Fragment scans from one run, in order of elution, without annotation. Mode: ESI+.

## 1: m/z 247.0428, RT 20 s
- 80.9481 [100]
- 85.0286 [3]
- 135.0033 [70]
- 136.0067 [3]
- 191.0408 [7]
- 212.9998 [2]
- 229.0322 [5]
- 247.0427 [16]

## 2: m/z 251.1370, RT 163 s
- 59.0497 [25]
- 80.9482 [3]
- 117.0915 [5]
- 191.1048 [100]
- 192.1078 [10]

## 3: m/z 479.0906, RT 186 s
- 82.0970 [5]
- 91.8913 [34]
- 120.9656 [5]
- 136.0509 [5]
- 182.2268 [5]
- 205.2013 [5]
- 281.0771 [8]
- 296.2526 [6]
- 303.0582 [100]
- 304.0621 [13]

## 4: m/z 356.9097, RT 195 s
- 65.0390 [4]
- 90.9767 [100]
- 92.9948 [4]
- 102.0915 [22]
- 107.0172 [4]
- 162.1514 [4]
- 171.0744 [5]
- 176.1433 [4]
- 196.0368 [4]
- 220.9348 [71]
- 288.9224 [26]
- 299.9463 [4]
- 318.3404 [5]
- 319.3637 [4]

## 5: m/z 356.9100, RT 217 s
- 55.0172 [2]
- 90.9768 [100]
- 112.8569 [3]
- 123.0069 [4]
- 220.9349 [68]
- 222.1350 [3]
- 288.9219 [17]

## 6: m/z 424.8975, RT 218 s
- 66.9643 [4]
- 90.9768 [100]
- 99.9536 [4]
- 113.1103 [5]
- 220.9350 [56]
- 233.9862 [4]
- 288.9226 [24]
- 293.7799 [5]
- 328.7436 [4]
- 353.2456 [4]
- 398.9577 [6]

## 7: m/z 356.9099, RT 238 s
- 74.0969 [3]
- 80.9481 [3]
- 82.1176 [3]
- 90.9767 [100]
- 136.8783 [3]
- 150.8722 [3]
- 153.1392 [3]
- 153.9322 [3]
- 220.9348 [74]
- 288.9223 [24]

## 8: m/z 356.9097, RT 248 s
- 56.9265 [2]
- 64.0306 [2]
- 67.9286 [3]
- 80.9483 [4]
- 90.9767 [100]
- 91.8908 [4]
- 92.0707 [2]
- 102.1121 [3]
- 103.9427 [3]
- 123.0261 [3]
- 127.1130 [3]
- 196.0578 [3]
- 220.9348 [69]
- 288.9222 [23]
- 319.1821 [3]

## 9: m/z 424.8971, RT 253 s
- 53.9863 [3]
- 79.9710 [3]
- 90.9767 [100]
- 131.8451 [4]
- 158.9646 [6]
- 202.2512 [5]
- 210.1861 [4]
- 220.9348 [71]
- 288.9221 [42]
- 291.1615 [4]
- 329.3893 [4]
- 344.2316 [4]

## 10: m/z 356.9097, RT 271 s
- 50.9710 [2]
- 74.0968 [3]
- 76.9062 [2]
- 80.9481 [3]
- 90.9767 [100]
- 135.1175 [2]
- 220.9348 [62]
- 266.3298 [3]
- 288.9223 [29]

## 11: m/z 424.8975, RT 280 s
- 61.8969 [3]
- 80.9479 [5]
- 90.9767 [100]
- 91.8905 [4]
- 158.9641 [4]
- 220.9348 [70]
- 235.7954 [4]
- 252.9785 [4]
- 288.9223 [40]
- 289.9258 [4]
- 308.0174 [4]
- 361.8801 [4]
- 417.1168 [4]

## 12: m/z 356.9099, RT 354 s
- 50.9066 [3]
- 57.9704 [3]
- 71.8772 [3]
- 81.9810 [4]
- 83.9749 [3]
- 90.9767 [100]
- 91.8897 [6]
- 91.8925 [6]
- 193.1944 [4]
- 209.1380 [4]
- 220.9349 [60]
- 239.0545 [4]
- 288.9219 [24]
- 349.1178 [4]

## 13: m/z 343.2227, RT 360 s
- 74.0967 [5]
- 77.0370 [6]
- 80.9481 [24]
- 90.9768 [21]
- 94.9354 [5]
- 96.0356 [7]
- 98.9264 [5]
- 99.0802 [6]
- 105.0337 [11]
- 140.0690 [6]
- 149.1410 [6]
- 157.0132 [11]
- 163.0755 [24]
- 186.7940 [6]
- 304.6920 [6]
- 343.2224 [100]

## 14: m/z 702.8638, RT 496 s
- 52.0432 [3]
- 64.9957 [4]
- 66.0845 [3]
- 90.9768 [59]
- 158.9643 [76]
- 210.9697 [4]
- 226.9518 [100]
- 281.1142 [5]
- 294.9410 [6]
- 318.3083 [4]
- 362.9265 [9]
- 513.8662 [5]
- 515.4133 [6]

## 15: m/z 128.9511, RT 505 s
- 77.9990 [19]
- 86.0066 [7]
- 87.0042 [100]
- 87.0554 [3]
- 88.9527 [9]
- 96.0094 [7]
- 111.9686 [5]
- 112.9670 [2]
- 113.9640 [62]

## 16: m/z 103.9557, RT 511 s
- 56.9653 [5]
- 58.0657 [43]
- 58.9613 [3]
- 60.0562 [8]
- 60.9582 [21]
- 62.9295 [100]
- 64.9049 [3]
- 64.9277 [4]
- 72.0094 [3]
- 75.1002 [7]
- 81.0146 [11]
- 84.9599 [6]
- 90.0199 [4]
- 100.0243 [4]
- 103.9557 [6]

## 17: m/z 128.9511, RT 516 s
- 77.9990 [17]
- 84.0810 [2]
- 86.0065 [10]
- 87.0042 [100]
- 87.0555 [6]
- 88.9527 [11]
- 96.0094 [8]
- 100.0245 [3]
- 110.0201 [2]
- 111.9686 [4]
- 112.9669 [2]
- 113.9639 [59]

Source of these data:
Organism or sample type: Homo sapiens
Instrument: Q Exactive
Material: serum
Data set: U19 T1000 Serum Untargeted Metabolomics
